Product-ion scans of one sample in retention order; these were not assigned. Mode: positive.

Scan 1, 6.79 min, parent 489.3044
peak_list <- data.frame(m_z = c(489.3058, 487.3588, 478.3112, 413.2903, 256.2356, 255.2320, 254.1409, 211.2065, 133.0850, 89.0588),
  intensity = c(1000, 295, 70, 99, 164, 813, 55, 53, 138, 139))

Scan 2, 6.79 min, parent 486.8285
peak_list <- data.frame(m_z = c(478.3201, 353.2202, 256.2339, 255.2323, 211.2050, 188.1015, 155.0990, 133.0874, 89.0592, 87.0423),
  intensity = c(56, 45, 81, 1000, 51, 80, 57, 85, 66, 83))

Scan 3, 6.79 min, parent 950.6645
peak_list <- data.frame(m_z = c(950.6650, 256.2346, 255.2321, 177.1124, 133.0865, 89.0606),
  intensity = c(594, 151, 1000, 90, 113, 115))

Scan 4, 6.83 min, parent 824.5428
peak_list <- data.frame(m_z = c(824.5441, 820.5933, 595.3270, 257.2385, 256.2363, 255.2319),
  intensity = c(1000, 23, 25, 12, 30, 19))

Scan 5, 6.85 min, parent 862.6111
peak_list <- data.frame(m_z = c(862.6111, 256.2360, 255.2329, 133.0846),
  intensity = c(596, 143, 1000, 90))

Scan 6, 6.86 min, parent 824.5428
peak_list <- data.frame(m_z = c(824.5439, 821.5962, 821.5091, 820.5833, 256.2386, 255.2315),
  intensity = c(1000, 15, 16, 23, 21, 39))

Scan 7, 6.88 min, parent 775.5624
peak_list <- data.frame(m_z = c(775.5641, 757.5300, 256.2356, 255.2321, 177.1123, 133.0865, 89.0597),
  intensity = c(154, 44, 193, 1000, 42, 78, 95))

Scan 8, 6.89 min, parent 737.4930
peak_list <- data.frame(m_z = c(737.4950, 735.4882),
  intensity = c(120, 1000))

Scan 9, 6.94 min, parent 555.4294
peak_list <- data.frame(m_z = c(555.4299, 538.4031, 537.3998, 256.2354, 255.2320),
  intensity = c(97, 74, 232, 188, 1000))

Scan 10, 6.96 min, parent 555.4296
peak_list <- data.frame(m_z = c(555.4298, 538.4019, 537.4005, 256.2356, 255.2322),
  intensity = c(83, 55, 162, 179, 1000))

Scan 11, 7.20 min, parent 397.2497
peak_list <- data.frame(m_z = c(397.2551, 394.9400, 380.3677, 358.3211, 293.0804, 291.2415, 267.1600, 221.1495, 147.1180, 147.0812),
  intensity = c(1000, 173, 76, 70, 67, 128, 79, 119, 79, 67))

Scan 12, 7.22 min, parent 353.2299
peak_list <- data.frame(m_z = c(351.3198, 332.3085, 331.3066, 310.3138, 209.1906, 167.1222, 154.1685, 151.1439, 117.0697, 109.0989),
  intensity = c(386, 386, 877, 369, 439, 404, 491, 562, 913, 1000))

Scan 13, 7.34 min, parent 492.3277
peak_list <- data.frame(m_z = c(489.3195, 285.2686, 284.2667, 283.2633, 239.2356, 177.1127, 166.0900, 135.1198, 133.0863, 89.0583),
  intensity = c(54, 66, 136, 1000, 115, 77, 92, 41, 186, 93))

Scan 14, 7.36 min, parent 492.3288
peak_list <- data.frame(m_z = c(490.3818, 489.8288, 489.3184, 373.2217, 284.2652, 283.2637, 221.1393, 199.1288, 133.0836, 89.0594),
  intensity = c(56, 149, 170, 71, 294, 1000, 62, 56, 129, 206))

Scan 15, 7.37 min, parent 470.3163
peak_list <- data.frame(m_z = c(284.2663, 283.2628, 239.2370, 217.1030, 188.0986, 166.0899, 133.0845, 89.0597),
  intensity = c(143, 1000, 115, 42, 52, 45, 45, 95))

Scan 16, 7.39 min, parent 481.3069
peak_list <- data.frame(m_z = c(481.3068, 479.3325, 285.2677, 284.2657, 283.2631, 239.2439, 188.1017, 177.1134, 133.0847, 89.0583),
  intensity = c(1000, 43, 31, 47, 260, 21, 31, 32, 64, 46))

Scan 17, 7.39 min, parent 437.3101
peak_list <- data.frame(m_z = c(435.3092, 377.2667, 284.2603, 283.2613, 239.2428, 225.1817, 177.1109, 133.0866, 98.9835, 89.0592),
  intensity = c(173, 200, 169, 1000, 86, 91, 269, 301, 259, 283))

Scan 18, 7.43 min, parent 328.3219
peak_list <- data.frame(m_z = c(328.3232, 311.2881, 311.1133, 310.3033, 271.2795, 218.0799, 176.1219, 172.0738, 155.0671, 85.1006),
  intensity = c(1000, 76, 63, 79, 66, 79, 106, 106, 129, 83))

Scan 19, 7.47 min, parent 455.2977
peak_list <- data.frame(m_z = c(455.2956, 435.3734, 423.2051, 421.2347, 397.3412, 186.1197, 166.0867, 163.1458, 133.0841, 81.0686),
  intensity = c(1000, 88, 77, 60, 60, 49, 53, 60, 91, 58))

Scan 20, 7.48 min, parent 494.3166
peak_list <- data.frame(m_z = c(450.2368, 363.3398, 309.2747, 284.2684, 283.2660, 147.0614, 133.0839, 117.0936, 97.0654, 89.0562),
  intensity = c(87, 54, 58, 287, 1000, 58, 105, 97, 71, 92))

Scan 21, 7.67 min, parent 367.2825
peak_list <- data.frame(m_z = c(367.2841, 352.3223, 287.2679, 213.0519, 184.0218, 161.8359, 134.9912, 125.1361, 93.0670, 81.0728),
  intensity = c(1000, 65, 65, 57, 86, 73, 59, 95, 68, 124))

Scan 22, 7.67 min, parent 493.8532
peak_list <- data.frame(m_z = c(486.3380, 485.8395, 481.2676, 427.6545, 373.2172, 362.7279, 283.2648, 254.1426, 199.1258, 87.0457),
  intensity = c(339, 438, 331, 314, 1000, 322, 405, 438, 537, 314))

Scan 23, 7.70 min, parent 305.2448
peak_list <- data.frame(m_z = c(305.2423, 294.8482, 258.1471, 245.2172, 243.1253, 193.1428, 165.1718, 115.0454, 113.0619, 88.0746),
  intensity = c(1000, 81, 84, 81, 104, 71, 75, 65, 97, 91))

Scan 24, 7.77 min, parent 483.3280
peak_list <- data.frame(m_z = c(483.3330, 481.3539, 481.2379, 480.5534, 387.0175, 282.9615, 271.1630, 177.1085, 154.0881, 115.1105),
  intensity = c(519, 1000, 54, 71, 54, 64, 67, 51, 57, 56))

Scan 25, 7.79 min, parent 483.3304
peak_list <- data.frame(m_z = c(483.3293, 481.3509, 481.2686, 480.5557, 336.0834, 265.0931, 177.1054, 151.1124, 139.1480, 123.1127),
  intensity = c(481, 1000, 58, 72, 49, 49, 67, 50, 75, 41))

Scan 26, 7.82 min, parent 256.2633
peak_list <- data.frame(m_z = c(256.2614, 239.1497, 238.2504, 168.1716, 97.1008, 95.0919, 83.0481),
  intensity = c(1000, 52, 85, 74, 79, 90, 55))

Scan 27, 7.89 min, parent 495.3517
peak_list <- data.frame(m_z = c(312.2986, 311.2949, 221.1416, 177.1134, 133.0849, 89.0596),
  intensity = c(183, 1000, 42, 131, 262, 225))

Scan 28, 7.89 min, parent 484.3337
peak_list <- data.frame(m_z = c(481.3473, 377.2188, 312.2954, 311.2953, 188.1062, 185.1393, 177.1444, 173.1529, 166.0907, 85.1017),
  intensity = c(71, 113, 292, 1000, 64, 64, 48, 75, 86, 83))

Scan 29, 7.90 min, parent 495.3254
peak_list <- data.frame(m_z = c(495.3245, 312.2960, 311.2946, 267.2676, 177.1118, 155.0995, 133.0853, 89.0595),
  intensity = c(1000, 129, 667, 45, 81, 35, 125, 139))

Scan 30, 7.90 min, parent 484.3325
peak_list <- data.frame(m_z = c(481.3414, 327.2052, 312.2987, 311.2947, 267.2653, 144.0770, 117.0902, 115.1129, 109.1021, 89.0585),
  intensity = c(92, 67, 344, 1000, 121, 86, 106, 109, 98, 144))

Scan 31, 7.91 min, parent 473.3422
peak_list <- data.frame(m_z = c(471.3282, 312.2966, 311.2947, 267.2699, 177.1132, 133.0865, 117.0895, 89.0579),
  intensity = c(43, 275, 1000, 50, 184, 224, 89, 171))

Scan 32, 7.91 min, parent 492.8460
peak_list <- data.frame(m_z = c(312.3003, 311.2947, 177.1092, 133.0858, 89.0579),
  intensity = c(176, 1000, 280, 128, 129))

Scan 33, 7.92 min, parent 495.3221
peak_list <- data.frame(m_z = c(495.3243, 312.2998, 311.2938, 239.1478, 177.1087, 155.0956, 133.0858, 131.0719, 102.0689, 89.0580),
  intensity = c(1000, 84, 389, 26, 19, 37, 88, 21, 18, 69))

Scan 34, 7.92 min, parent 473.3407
peak_list <- data.frame(m_z = c(471.3302, 312.2993, 311.2944, 267.2688, 221.1395, 177.1127, 133.0844, 115.1123, 89.0593, 87.0493),
  intensity = c(59, 203, 1000, 41, 42, 121, 279, 40, 226, 40))

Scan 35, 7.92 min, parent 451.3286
peak_list <- data.frame(m_z = c(449.3500, 313.3000, 312.2999, 311.9489, 311.2940, 267.2695, 183.1748, 177.1144, 133.0849, 89.0604),
  intensity = c(81, 91, 108, 83, 1000, 147, 81, 313, 433, 319))

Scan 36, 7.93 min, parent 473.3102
peak_list <- data.frame(m_z = c(473.3043, 313.2998, 312.2988, 311.2942, 199.1330, 177.1061, 134.0925, 133.0874, 89.0610, 87.0458),
  intensity = c(662, 106, 241, 1000, 73, 85, 87, 96, 131, 74))

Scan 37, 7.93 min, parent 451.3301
peak_list <- data.frame(m_z = c(352.7990, 312.2988, 311.2949, 309.1929, 267.2688, 221.1406, 183.1735, 177.1132, 133.0843, 89.0584),
  intensity = c(49, 245, 1000, 70, 122, 100, 96, 110, 184, 172))

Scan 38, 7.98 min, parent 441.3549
peak_list <- data.frame(m_z = c(441.3575, 312.2953, 311.2991, 288.1687, 279.2299, 267.2695, 133.1078, 88.0461, 87.0462, 83.0865),
  intensity = c(1000, 74, 97, 48, 43, 50, 43, 52, 64, 42))

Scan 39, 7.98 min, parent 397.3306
peak_list <- data.frame(m_z = c(397.3340, 395.3221, 354.3619, 338.1638, 289.1333, 270.2814, 256.2545, 167.1045, 101.0948, 87.0411),
  intensity = c(1000, 88, 52, 49, 58, 82, 77, 52, 60, 79))

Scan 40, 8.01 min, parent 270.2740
peak_list <- data.frame(m_z = c(270.2780, 194.9702, 168.1089),
  intensity = c(1000, 80, 57))

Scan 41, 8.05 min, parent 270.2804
peak_list <- data.frame(m_z = c(270.2809, 261.9240, 211.0923, 169.0595, 99.1157, 95.0855, 84.0818),
  intensity = c(1000, 92, 95, 63, 60, 54, 132))

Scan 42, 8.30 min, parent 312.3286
peak_list <- data.frame(m_z = c(312.3264, 271.1650, 230.0952, 159.1152, 114.0971),
  intensity = c(1000, 62, 59, 59, 76))

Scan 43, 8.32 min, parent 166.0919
peak_list <- data.frame(m_z = c(150.0686, 149.0740, 125.0862, 124.0873, 105.0473, 97.0771, 95.0465, 84.0522, 84.0436, 83.0616),
  intensity = c(43, 60, 65, 1000, 73, 90, 55, 60, 50, 135))

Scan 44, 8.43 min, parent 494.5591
peak_list <- data.frame(m_z = c(435.3735, 326.3597, 270.3111, 231.2432, 218.1136, 199.1694, 125.0022, 98.9806, 86.0981, 83.0856),
  intensity = c(585, 561, 561, 780, 537, 1000, 951, 659, 610, 854))

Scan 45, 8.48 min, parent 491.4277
peak_list <- data.frame(m_z = c(491.4219, 489.3142, 488.3679, 311.2951, 252.1987, 207.2119, 194.8619, 158.9943, 152.0811, 89.0572),
  intensity = c(210, 96, 117, 1000, 110, 86, 103, 93, 93, 158))

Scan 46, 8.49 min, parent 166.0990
peak_list <- data.frame(m_z = c(166.0970, 164.1209, 125.0904, 125.0616, 124.0864, 84.0462),
  intensity = c(1000, 41, 43, 64, 959, 71))

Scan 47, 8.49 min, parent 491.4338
peak_list <- data.frame(m_z = c(491.4272, 312.3083, 311.2973, 311.1701, 239.1484, 196.1366, 181.0504, 177.1106, 133.0836, 89.0576),
  intensity = c(812, 182, 1000, 121, 228, 95, 90, 150, 251, 277))

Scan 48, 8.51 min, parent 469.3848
peak_list <- data.frame(m_z = c(469.3848, 467.5388, 467.4405, 467.3347, 466.5337, 454.3619, 316.1586, 210.9728, 205.1044, 135.0920),
  intensity = c(1000, 81, 26, 105, 257, 26, 27, 29, 25, 30))

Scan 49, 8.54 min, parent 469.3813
peak_list <- data.frame(m_z = c(469.3880, 467.5443, 467.3330, 467.2670, 466.5341, 450.4329, 443.7880, 441.7388, 251.1957, 155.0631),
  intensity = c(1000, 28, 146, 11, 88, 13, 11, 9, 11, 13))

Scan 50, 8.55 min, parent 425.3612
peak_list <- data.frame(m_z = c(425.3607, 423.3067, 411.3828, 380.2931, 369.2000, 285.1165, 216.1318, 175.1351, 121.1006, 109.1020),
  intensity = c(1000, 73, 34, 40, 31, 27, 22, 22, 26, 23))

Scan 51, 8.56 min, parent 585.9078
peak_list <- data.frame(m_z = c(583.4149, 583.3776, 311.2931, 227.2005, 174.1428, 173.1561, 117.0898, 115.1111, 115.0726, 83.0878),
  intensity = c(637, 758, 561, 879, 593, 1000, 901, 747, 626, 494))

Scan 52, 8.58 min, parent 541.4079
peak_list <- data.frame(m_z = c(541.4075, 539.4313, 371.0921, 311.2923, 233.1769, 227.2046, 194.1526, 193.1226, 142.0242, 87.0419),
  intensity = c(1000, 64, 69, 115, 92, 96, 64, 66, 69, 87))

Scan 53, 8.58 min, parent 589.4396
peak_list <- data.frame(m_z = c(311.2936, 310.3083, 302.2136, 233.1727, 227.2061, 175.1313, 173.1525, 117.0895, 115.1128, 101.0726),
  intensity = c(341, 119, 108, 405, 199, 639, 763, 1000, 624, 146))

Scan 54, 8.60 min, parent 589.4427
peak_list <- data.frame(m_z = c(589.4456, 587.4116, 586.5023, 311.2924, 233.1749, 175.1331, 173.1552, 117.0922, 115.1122, 99.0854),
  intensity = c(111, 191, 116, 156, 471, 849, 227, 1000, 576, 174))

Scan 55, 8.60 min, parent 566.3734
peak_list <- data.frame(m_z = c(566.3733, 564.4395, 564.3945, 563.3681, 312.3000, 311.2916, 310.3071, 275.1126, 227.2023, 131.0700),
  intensity = c(1000, 217, 90, 103, 211, 318, 117, 87, 111, 107))

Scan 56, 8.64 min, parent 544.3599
peak_list <- data.frame(m_z = c(544.3587, 541.3577, 279.1889, 233.1330, 227.2051, 198.1557, 186.1078, 180.0995, 140.0818, 108.0813),
  intensity = c(1000, 98, 66, 101, 159, 82, 70, 68, 77, 77))

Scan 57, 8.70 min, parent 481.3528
peak_list <- data.frame(m_z = c(481.3501, 464.4445, 343.1212, 227.1981, 221.1348, 205.0749, 169.1311, 140.0421, 137.1352, 98.9799),
  intensity = c(1000, 51, 67, 97, 48, 51, 46, 90, 65, 60))

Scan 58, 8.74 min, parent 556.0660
peak_list <- data.frame(m_z = c(554.4157, 553.4082, 233.1753, 215.1451, 186.1240, 175.1313, 137.1097, 124.0881, 117.0907, 81.0305),
  intensity = c(393, 1000, 123, 70, 257, 197, 61, 58, 290, 118))

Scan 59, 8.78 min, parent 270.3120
peak_list <- data.frame(m_z = c(270.3138, 214.1291, 158.1524, 127.1407, 85.1010),
  intensity = c(1000, 43, 47, 51, 47))

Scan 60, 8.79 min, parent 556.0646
peak_list <- data.frame(m_z = c(554.4112, 553.4101, 505.3384, 302.2071, 244.1702, 215.1445, 186.1166, 175.1350, 146.1098, 117.0894),
  intensity = c(341, 1000, 116, 107, 235, 166, 132, 276, 114, 243))

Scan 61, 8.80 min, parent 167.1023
peak_list <- data.frame(m_z = c(150.0697, 149.0620, 126.1007, 126.0724, 125.0882, 124.0857, 121.0911, 107.9449, 107.0562, 84.0425),
  intensity = c(202, 122, 107, 118, 275, 1000, 103, 149, 199, 221))

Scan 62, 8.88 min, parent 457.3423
peak_list <- data.frame(m_z = c(457.3375, 289.1512, 277.2158, 261.2469, 217.0654, 172.0867, 140.1443, 124.1169, 109.1026, 102.9419),
  intensity = c(1000, 76, 70, 73, 73, 86, 127, 76, 81, 67))

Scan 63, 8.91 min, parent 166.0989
peak_list <- data.frame(m_z = c(166.0983, 153.1700, 148.0834, 142.9644, 139.0792, 125.0852, 125.0657, 124.0868, 84.0484),
  intensity = c(1000, 48, 57, 37, 43, 103, 40, 534, 35))

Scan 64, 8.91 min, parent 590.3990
peak_list <- data.frame(m_z = c(590.4058, 588.4066, 587.5510, 587.4804, 310.3030, 250.1836, 175.1360, 117.0893, 87.0451, 81.0288),
  intensity = c(1000, 196, 131, 131, 260, 144, 199, 173, 196, 151))

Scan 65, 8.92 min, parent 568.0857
peak_list <- data.frame(m_z = c(566.5619, 565.5739, 565.3884, 327.3387, 310.3107, 282.2781, 233.1725, 175.1325, 146.1138, 117.0896),
  intensity = c(132, 252, 182, 126, 378, 664, 532, 549, 146, 1000))

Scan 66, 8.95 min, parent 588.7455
peak_list <- data.frame(m_z = c(586.5457, 586.4127, 586.0400, 585.4844, 558.0148, 550.9693, 310.3024, 286.8545, 233.1720, 117.0931),
  intensity = c(433, 402, 649, 464, 392, 485, 371, 577, 423, 1000))

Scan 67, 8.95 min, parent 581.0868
peak_list <- data.frame(m_z = c(579.2720, 282.2803, 267.1686, 247.8349, 244.1603, 186.1306, 175.1349, 117.0914, 98.9841, 81.0316),
  intensity = c(456, 304, 230, 233, 351, 500, 260, 1000, 243, 250))

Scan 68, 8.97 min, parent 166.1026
peak_list <- data.frame(m_z = c(148.0848, 136.0949, 124.0867),
  intensity = c(85, 56, 1000))

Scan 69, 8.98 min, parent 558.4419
peak_list <- data.frame(m_z = c(489.3962, 339.2256, 298.2801, 294.2226, 225.1883, 174.0628, 149.0954, 125.0778, 124.0860, 95.0855),
  intensity = c(70, 75, 83, 75, 66, 66, 68, 101, 1000, 118))

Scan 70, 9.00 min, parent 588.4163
peak_list <- data.frame(m_z = c(585.3834, 531.1201, 400.2639, 371.2445, 279.2464, 255.2294, 227.2016, 183.1152, 177.1111, 159.1153),
  intensity = c(928, 764, 709, 728, 709, 836, 1000, 618, 709, 764))

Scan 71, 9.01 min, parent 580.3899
peak_list <- data.frame(m_z = c(580.3861, 562.5045, 561.4949, 559.4703, 435.3557, 299.3124, 273.1819, 227.2023, 186.1248, 117.0891),
  intensity = c(1000, 103, 227, 103, 133, 137, 121, 121, 180, 133))

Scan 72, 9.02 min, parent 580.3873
peak_list <- data.frame(m_z = c(580.3892, 562.5093, 561.4888, 447.2986, 324.2888, 281.2940, 255.2339, 227.2018, 155.0996, 117.0903),
  intensity = c(1000, 124, 247, 108, 121, 140, 191, 169, 102, 108))

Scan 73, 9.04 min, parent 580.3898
peak_list <- data.frame(m_z = c(580.3926, 578.3947, 562.4842, 561.4864, 282.2783, 215.1447, 147.0518, 117.0901, 98.9854, 81.0313),
  intensity = c(1000, 108, 66, 97, 134, 65, 95, 173, 142, 83))

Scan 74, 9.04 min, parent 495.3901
peak_list <- data.frame(m_z = c(495.3941, 493.2462, 457.3445, 436.3420, 435.3542, 402.2544, 285.1899, 268.1861, 267.1728, 98.9837),
  intensity = c(61, 52, 100, 42, 96, 47, 61, 46, 102, 1000))

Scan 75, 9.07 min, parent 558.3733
peak_list <- data.frame(m_z = c(558.3750, 556.3623, 335.1295, 263.2294, 247.1718, 227.2015, 189.0456, 125.0795, 124.0871, 98.9847),
  intensity = c(820, 101, 101, 107, 96, 144, 96, 253, 1000, 287))

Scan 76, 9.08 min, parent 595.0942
peak_list <- data.frame(m_z = c(592.9315, 592.4329, 310.3132, 273.1852, 244.1646, 233.1770, 186.1245, 175.1346, 133.0668, 117.0903),
  intensity = c(231, 162, 300, 206, 340, 358, 716, 523, 188, 1000))

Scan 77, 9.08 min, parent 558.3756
peak_list <- data.frame(m_z = c(558.3765, 555.4410, 391.2172, 352.1539, 312.2259, 290.8199, 126.0676, 125.0911, 124.0870, 97.0988),
  intensity = c(412, 90, 88, 74, 74, 74, 168, 146, 1000, 154))

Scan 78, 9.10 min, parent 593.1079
peak_list <- data.frame(m_z = c(590.7380, 590.4028, 310.3060, 244.1639, 233.1729, 175.1335, 146.1145, 117.0914, 108.0862, 81.0298),
  intensity = c(191, 385, 388, 191, 241, 783, 224, 1000, 261, 161))

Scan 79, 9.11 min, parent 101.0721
peak_list <- data.frame(m_z = c(101.1102, 101.0697, 100.0771),
  intensity = c(101, 1000, 121))

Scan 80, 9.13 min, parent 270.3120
peak_list <- data.frame(m_z = c(270.3158, 268.7273, 213.1408, 186.1276, 99.1174, 85.0999),
  intensity = c(1000, 51, 48, 32, 81, 46))

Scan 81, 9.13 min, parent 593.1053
peak_list <- data.frame(m_z = c(591.3681, 590.4006, 310.3107, 273.1907, 233.1741, 186.1246, 175.1324, 117.0905, 99.0792, 81.0324),
  intensity = c(156, 179, 141, 177, 243, 320, 489, 1000, 174, 396))

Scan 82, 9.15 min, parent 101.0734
peak_list <- data.frame(m_z = c(101.0711, 83.0863),
  intensity = c(1000, 47))

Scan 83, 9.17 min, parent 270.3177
peak_list <- data.frame(m_z = c(270.3163, 254.1118, 231.1463, 230.1496, 228.1957, 174.1285, 158.1398, 85.0993),
  intensity = c(1000, 67, 67, 105, 51, 76, 59, 135))

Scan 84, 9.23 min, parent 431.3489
peak_list <- data.frame(m_z = c(431.3524, 429.3778, 429.2974, 261.1867, 215.1352, 205.1239, 177.0947, 167.0709, 165.0967, 98.9839),
  intensity = c(380, 184, 69, 66, 49, 75, 56, 116, 92, 1000))

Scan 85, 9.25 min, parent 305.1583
peak_list <- data.frame(m_z = c(305.1544, 289.0854, 247.1426, 173.0796, 129.0709, 95.0835, 91.0506),
  intensity = c(1000, 57, 40, 90, 57, 64, 76))

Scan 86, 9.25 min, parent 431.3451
peak_list <- data.frame(m_z = c(429.3663, 429.2978, 205.1301, 190.9007, 179.1098, 175.1146, 167.0676, 165.0883, 151.0751, 98.9836),
  intensity = c(178, 96, 51, 61, 53, 95, 49, 68, 55, 1000))

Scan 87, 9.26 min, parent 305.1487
peak_list <- data.frame(m_z = c(303.1365, 303.1061, 287.1639, 260.1392, 247.1581, 239.9937, 212.2335, 199.1700, 190.0200, 91.0549),
  intensity = c(617, 450, 433, 417, 750, 267, 650, 367, 283, 1000))

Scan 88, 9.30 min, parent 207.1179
peak_list <- data.frame(m_z = c(166.0973, 165.1143, 150.0659, 148.0877, 124.0718, 88.9588),
  intensity = c(346, 1000, 58, 349, 95, 87))

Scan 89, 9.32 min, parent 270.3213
peak_list <- data.frame(m_z = c(244.1245, 236.0985, 186.0137, 166.0653, 148.0856, 85.1004),
  intensity = c(791, 628, 628, 535, 838, 1000))

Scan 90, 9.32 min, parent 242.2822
peak_list <- data.frame(m_z = c(242.2841, 212.0493, 184.8886, 183.0973),
  intensity = c(1000, 72, 52, 52))

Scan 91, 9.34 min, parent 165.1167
peak_list <- data.frame(m_z = c(165.1139, 148.0844, 125.0851, 124.0857, 124.0478, 85.0448, 84.0423, 83.0607),
  intensity = c(658, 42, 121, 1000, 48, 61, 46, 48))

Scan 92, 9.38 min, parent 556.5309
peak_list <- data.frame(m_z = c(556.5330, 540.5189, 538.5216, 521.5171, 520.4998, 284.2989, 270.2745, 267.2924, 254.2882, 124.0873),
  intensity = c(1000, 152, 489, 115, 195, 152, 160, 144, 150, 366))

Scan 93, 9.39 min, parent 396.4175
peak_list <- data.frame(m_z = c(396.4199, 394.2160, 375.8796, 257.2697, 228.2357, 173.1359, 172.1712, 146.9137, 117.0505, 114.0920),
  intensity = c(1000, 74, 70, 57, 83, 70, 57, 72, 72, 72))

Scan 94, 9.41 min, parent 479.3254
peak_list <- data.frame(m_z = c(479.3276, 438.3502, 435.3596, 431.3488, 267.1709, 259.1798, 256.2657, 225.2445, 142.9451, 98.9837),
  intensity = c(1000, 84, 184, 92, 337, 86, 203, 95, 84, 833))

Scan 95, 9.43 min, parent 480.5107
peak_list <- data.frame(m_z = c(478.4929, 359.2263, 314.1262, 311.1331, 283.1669, 257.2639, 243.1313, 228.2349, 124.9349, 100.9965),
  intensity = c(579, 562, 527, 1000, 860, 527, 737, 807, 544, 737))

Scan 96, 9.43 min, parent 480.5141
peak_list <- data.frame(m_z = c(480.5184, 478.2407, 465.2538, 420.2736, 311.1754, 267.1712, 227.2055, 137.0569, 133.0844, 98.9853),
  intensity = c(1000, 76, 64, 86, 88, 162, 88, 59, 62, 173))

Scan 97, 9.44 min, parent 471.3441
peak_list <- data.frame(m_z = c(471.3388, 468.5336, 412.2343, 411.3210, 320.3054, 175.1310, 171.1301, 169.0411, 104.9960, 89.0569),
  intensity = c(1000, 111, 82, 74, 127, 95, 61, 63, 79, 63))

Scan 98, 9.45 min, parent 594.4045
peak_list <- data.frame(m_z = c(594.4081, 591.0724, 532.9229, 310.3111, 283.2573, 236.2366, 227.1984, 190.8924, 175.1361, 101.0626),
  intensity = c(1000, 121, 146, 194, 124, 89, 96, 92, 140, 111))

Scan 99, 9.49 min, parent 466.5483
peak_list <- data.frame(m_z = c(464.5360, 421.3688, 382.1301, 368.0848, 302.0038, 299.1176, 249.1031, 240.9723, 209.1075, 98.9873),
  intensity = c(941, 971, 676, 588, 618, 706, 941, 794, 1000, 618))

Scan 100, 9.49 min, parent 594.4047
peak_list <- data.frame(m_z = c(594.4032, 592.3707, 591.8260, 310.3038, 284.8112, 213.1180, 163.1032, 117.0888, 115.0845, 81.0744),
  intensity = c(1000, 91, 76, 200, 102, 73, 89, 107, 78, 71))

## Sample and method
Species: Homo sapiens
Acquired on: maXis
Study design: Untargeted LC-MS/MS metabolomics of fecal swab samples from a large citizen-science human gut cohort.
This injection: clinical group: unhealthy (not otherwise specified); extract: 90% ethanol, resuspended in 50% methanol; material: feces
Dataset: AmericanGut3K dataset
